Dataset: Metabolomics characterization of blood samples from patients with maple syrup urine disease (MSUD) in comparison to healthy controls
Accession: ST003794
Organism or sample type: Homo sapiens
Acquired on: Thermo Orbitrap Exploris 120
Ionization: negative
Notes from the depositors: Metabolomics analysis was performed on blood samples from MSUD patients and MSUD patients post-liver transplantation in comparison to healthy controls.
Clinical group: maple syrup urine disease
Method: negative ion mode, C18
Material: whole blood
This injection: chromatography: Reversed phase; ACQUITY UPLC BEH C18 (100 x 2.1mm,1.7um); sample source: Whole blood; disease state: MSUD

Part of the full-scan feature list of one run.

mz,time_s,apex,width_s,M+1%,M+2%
93.021,54,2.2e5,4,-,-
160.038,54,2.2e5,4,-,-
160.939,54,5.9e4,3,-,-
187.010,54,2.2e5,5,-,-
127.001,54,2.1e5,6,-,-
216.854,54,6.9e5,2,-,-
141.017,54,6.7e5,2,-,-
176.970,54,1.5e5,8,-,-
161.022,54,1.1e5,37,-,-
100.934,54,3.3e5,5,-,-
129.056,54,1.5e5,11,-,-
89.024,55,4.3e5,2,-,-
66.010,55,1.8e5,1,-,-
180.067,55,3.8e5,2,13,-
180.067,56,4.0e5,2,12,-
216.854,56,7.3e5,2,1,-
159.939,56,4.0e5,5,-,-
100.934,56,3.5e5,11,-,-
135.031,56,2.0e5,2,8,-
66.010,56,1.8e5,8,-,-
176.950,56,1.3e5,20,-,-
141.017,57,6.7e5,2,-,-
117.929,57,4.0e5,2,-,-
93.021,57,2.2e5,3,4,-
114.934,57,1.9e5,2,-,-
144.923,57,1.1e5,25,-,-
160.939,57,5.7e4,4,-,-
78.919,57,7.4e5,1,-,-
164.072,57,2.0e5,3,-,-
99.926,57,4.8e4,21,-,-
131.091,58,1.1e5,4,-,-
118.016,58,8.7e4,15,-,-
214.859,58,8.2e4,32,-,-
216.854,58,7.9e5,6,-,-
129.056,58,2.0e5,4,-,-
141.017,58,6.7e5,3,-,-
159.939,58,4.0e5,7,4,3
118.927,58,1.0e5,9,-,-
114.934,59,1.9e5,1,-,-
164.072,59,2.1e5,5,-,-
